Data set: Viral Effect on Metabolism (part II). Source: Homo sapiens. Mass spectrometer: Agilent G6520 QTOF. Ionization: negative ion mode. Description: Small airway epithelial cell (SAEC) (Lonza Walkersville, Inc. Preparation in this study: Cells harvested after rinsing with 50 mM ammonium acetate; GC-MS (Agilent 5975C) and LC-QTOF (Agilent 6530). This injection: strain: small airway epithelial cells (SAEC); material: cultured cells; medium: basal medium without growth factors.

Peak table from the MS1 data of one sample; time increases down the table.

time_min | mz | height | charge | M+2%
5.02 | 234.050 | 1.1e3 | - | -
5.02 | 340.138 | 1.0e3 | - | -
5.04 | 326.124 | 1.0e3 | - | -
5.04 | 530.965 | 1.0e3 | - | -
5.06 | 241.039 | 3.4e3 | - | -
5.06 | 429.165 | 2.8e3 | - | -
5.06 | 263.041 | 1.9e3 | - | -
5.06 | 171.010 | 1.8e3 | - | -
5.06 | 142.065 | 1.6e3 | - | -
5.06 | 318.096 | 9.8e2 | - | -
5.07 | 869.606 | 9.8e2 | - | -
5.09 | 870.620 | 2.7e3 | 1 | -
5.09 | 263.046 | 1.7e3 | - | -
5.09 | 182.047 | 1.5e3 | - | -
5.09 | 430.163 | 1.1e3 | - | -
5.11 | 415.153 | 3.4e3 | - | -
5.11 | 868.602 | 1.8e3 | 1 | -
5.11 | 866.590 | 1.8e3 | 1 | -
5.11 | 340.133 | 1.2e3 | - | -
5.11 | 583.339 | 1.2e3 | - | -
5.12 | 844.946 | 1.8e3 | 1 | -
5.12 | 444.972 | 1.8e3 | - | -
5.14 | 844.602 | 3.6e3 | 1 | 15
5.14 | 261.053 | 2.6e3 | - | -
5.14 | 423.097 | 1.7e3 | - | -
5.14 | 864.572 | 1.5e3 | 1 | -
5.14 | 544.965 | 1.4e3 | - | -
5.14 | 390.151 | 1.1e3 | - | -
5.14 | 316.063 | 1.0e3 | - | -
5.16 | 230.988 | 2.8e3 | - | -
5.16 | 275.105 | 1.7e3 | - | -
5.16 | 262.069 | 1.3e3 | - | -
5.16 | 316.115 | 1.3e3 | - | -
5.16 | 347.085 | 1.2e3 | - | -
5.16 | 908.053 | 1.0e3 | - | -
5.17 | 623.319 | 1.9e3 | 1 | -
5.17 | 226.071 | 1.6e3 | - | -
5.17 | 862.554 | 1.0e3 | - | -
5.19 | 330.980 | 2.6e3 | - | -
5.19 | 130.060 | 1.4e3 | - | -
5.19 | 188.036 | 9.9e2 | - | -
5.21 | 276.049 | 1.2e3 | - | -
5.22 | 345.088 | 2.3e3 | - | -
5.22 | 622.308 | 1.7e3 | - | -
5.22 | 798.560 | 1.4e3 | 1 | -
5.22 | 969.002 | 1.1e3 | - | -
5.22 | 780.027 | 1.1e3 | - | -
5.24 | 327.016 | 1.5e3 | - | -
5.24 | 307.011 | 1.2e3 | - | -
5.27 | 834.525 | 3.6e3 | 1 | -
5.27 | 293.097 | 3.1e3 | - | -
5.27 | 325.021 | 2.9e3 | - | -
5.27 | 234.051 | 1.0e3 | - | -
5.29 | 149.043 | 1.3e3 | - | -
5.31 | 248.048 | 1.7e3 | - | -
5.31 | 208.934 | 1.0e3 | - | -
5.32 | 127.051 | 3.1e3 | - | -
5.32 | 263.046 | 1.8e3 | - | -
5.32 | 775.561 | 1.3e3 | - | -
5.32 | 850.502 | 1.0e3 | - | -
5.34 | 209.069 | 3.4e3 | - | -
5.34 | 365.266 | 1.2e3 | - | -
5.36 | 265.146 | 1.7e3 | - | -
5.36 | 341.029 | 1.6e3 | - | -
5.36 | 832.511 | 1.1e3 | 1 | -
5.37 | 380.975 | 1.9e3 | - | -
5.37 | 598.306 | 1.8e3 | - | -
5.37 | 644.958 | 1.6e3 | - | -
5.37 | 194.987 | 1.2e3 | - | -
5.39 | 180.991 | 2.7e3 | - | -
5.39 | 772.544 | 1.9e3 | 1 | -
5.39 | 194.056 | 1.2e3 | - | -
5.41 | 339.033 | 3.2e3 | - | -
5.41 | 774.556 | 2.0e3 | - | -
5.44 | 594.962 | 1.8e3 | - | -
5.46 | 171.102 | 1.4e3 | - | -
5.46 | 130.089 | 1.0e3 | - | -
5.47 | 791.552 | 3.2e3 | 1 | -
5.47 | 225.079 | 2.7e3 | - | -
5.47 | 344.981 | 1.5e3 | - | -
5.47 | 770.533 | 1.2e3 | 1 | -
5.47 | 287.100 | 1.2e3 | - | -
5.49 | 826.501 | 2.4e3 | 1 | -
5.49 | 824.487 | 1.8e3 | 1 | -
5.49 | 806.495 | 1.2e3 | - | -
5.51 | 744.520 | 1.4e3 | - | -
5.51 | 255.026 | 1.3e3 | - | -
5.51 | 701.511 | 1.1e3 | - | -
5.51 | 248.051 | 1.0e3 | - | -
5.54 | 809.513 | 2.8e3 | - | -
5.54 | 215.036 | 1.5e3 | - | -
5.54 | 365.265 | 1.2e3 | - | -
5.56 | 571.286 | 2.2e3 | 1 | -
5.56 | 165.019 | 1.3e3 | - | -
5.57 | 394.975 | 1.9e3 | - | -
5.57 | 173.957 | 1.1e3 | - | -
5.61 | 280.984 | 2.9e3 | - | -
5.61 | 279.081 | 2.6e3 | - | -
5.61 | 744.516 | 2.1e3 | 1 | -
5.61 | 325.187 | 1.1e3 | - | -
5.62 | 289.075 | 1.0e3 | - | -
5.66 | 798.468 | 2.6e3 | - | -
5.66 | 433.291 | 1.3e3 | - | -
5.66 | 673.480 | 1.1e3 | - | -
5.69 | 894.944 | 1.6e3 | - | -
5.69 | 796.457 | 1.1e3 | - | -
5.72 | 783.497 | 3.1e3 | - | -
5.72 | 799.473 | 1.5e3 | - | -
5.74 | 719.505 | 2.1e3 | - | -
5.74 | 135.031 | 2.1e3 | - | -
5.76 | 780.479 | 2.8e3 | - | -
5.77 | 756.477 | 2.4e3 | - | -
5.77 | 818.470 | 1.0e3 | - | -
5.81 | 366.053 | 1.8e3 | - | -
5.81 | 781.480 | 1.6e3 | - | -
5.82 | 372.107 | 1.9e3 | - | -
5.82 | 263.043 | 1.5e3 | - | -
5.82 | 757.479 | 1.0e3 | - | -
5.84 | 301.072 | 1.3e3 | - | -
5.84 | 343.085 | 1.0e3 | - | -
5.86 | 137.025 | 1.7e3 | - | -
5.86 | 802.552 | 1.0e3 | - | -
5.86 | 569.272 | 1.0e3 | - | -
5.87 | 352.037 | 1.7e3 | - | -
5.87 | 365.264 | 1.3e3 | - | -
5.89 | 301.069 | 1.3e3 | - | -
5.92 | 754.461 | 2.5e3 | - | -
5.94 | 130.992 | 2.7e3 | - | -
5.94 | 730.464 | 2.6e3 | 1 | -
5.96 | 325.025 | 1.1e3 | - | -
5.97 | 755.462 | 1.5e3 | - | -
5.99 | 286.101 | 2.0e3 | - | -
5.99 | 265.025 | 1.0e3 | - | -
6.01 | 258.921 | 1.1e3 | - | -
6.01 | 774.529 | 1.0e3 | - | -
6.02 | 116.963 | 2.6e3 | - | -
6.04 | 289.072 | 9.8e2 | - | -
6.06 | 173.958 | 1.2e3 | - | -
6.06 | 780.028 | 1.1e3 | - | -
6.07 | 265.029 | 1.1e3 | - | -
6.09 | 115.076 | 2.7e3 | - | -
6.11 | 235.001 | 1.0e3 | - | -
6.12 | 257.046 | 1.2e3 | - | -
6.14 | 174.059 | 1.9e3 | - | -
6.14 | 232.925 | 1.2e3 | - | -
6.17 | 98.952 | 1.0e3 | - | -
6.19 | 183.007 | 1.1e3 | - | -
6.21 | 192.070 | 1.2e3 | - | -
6.22 | 271.008 | 1.1e3 | - | -
6.24 | 704.448 | 1.4e3 | 1 | -
6.27 | 365.262 | 1.4e3 | - | -
6.29 | 257.047 | 1.4e3 | - | -
6.32 | 188.939 | 1.5e3 | - | -
6.32 | 194.985 | 1.3e3 | - | -
6.34 | 267.074 | 3.1e3 | - | -
6.34 | 176.983 | 1.9e3 | - | -
6.34 | 265.030 | 1.2e3 | - | -
6.34 | 220.065 | 1.2e3 | - | -
6.34 | 307.011 | 1.1e3 | - | -
6.36 | 1030.012 | 1.9e3 | - | -
6.36 | 232.922 | 1.3e3 | - | -
6.36 | 138.019 | 1.1e3 | - | -
6.36 | 156.951 | 1.0e3 | - | -
6.36 | 293.178 | 1.0e3 | - | -
6.37 | 248.050 | 1.4e3 | - | -
6.37 | 242.175 | 1.3e3 | - | -
6.37 | 165.028 | 1.2e3 | - | -
6.41 | 174.056 | 1.8e3 | - | -
6.41 | 204.913 | 1.5e3 | - | -
6.44 | 263.042 | 1.9e3 | - | -
6.44 | 341.028 | 1.2e3 | - | -
6.44 | 265.145 | 1.2e3 | - | -
6.47 | 289.071 | 1.4e3 | - | -
6.47 | 232.923 | 1.3e3 | - | -
6.47 | 388.815 | 1.1e3 | - | -
6.47 | 234.997 | 1.1e3 | - | -
6.47 | 208.936 | 1.1e3 | - | -
6.49 | 209.068 | 2.9e3 | - | -
6.49 | 134.973 | 1.2e3 | - | -
6.51 | 117.070 | 1.2e3 | - | -
6.51 | 194.058 | 1.2e3 | - | -
6.51 | 448.262 | 9.8e2 | - | -
6.52 | 339.033 | 2.2e3 | - | -
6.52 | 194.939 | 1.4e3 | - | -
6.54 | 132.936 | 1.5e3 | - | -
6.56 | 205.053 | 1.6e3 | - | -
6.56 | 269.045 | 1.4e3 | - | -
6.56 | 276.049 | 1.4e3 | - | -
6.59 | 337.234 | 2.1e3 | - | -
6.59 | 136.937 | 2.0e3 | - | -
6.59 | 255.027 | 1.7e3 | - | -
6.61 | 285.045 | 3.5e3 | - | -
6.62 | 416.267 | 9.9e2 | - | -
6.64 | 253.073 | 3.2e3 | 1 | -
6.64 | 253.020 | 2.4e3 | - | -
6.64 | 263.042 | 1.6e3 | - | -
6.66 | 234.047 | 1.2e3 | - | -
6.67 | 265.028 | 1.4e3 | - | -
6.67 | 327.014 | 1.3e3 | - | -
6.67 | 262.073 | 1.3e3 | - | -
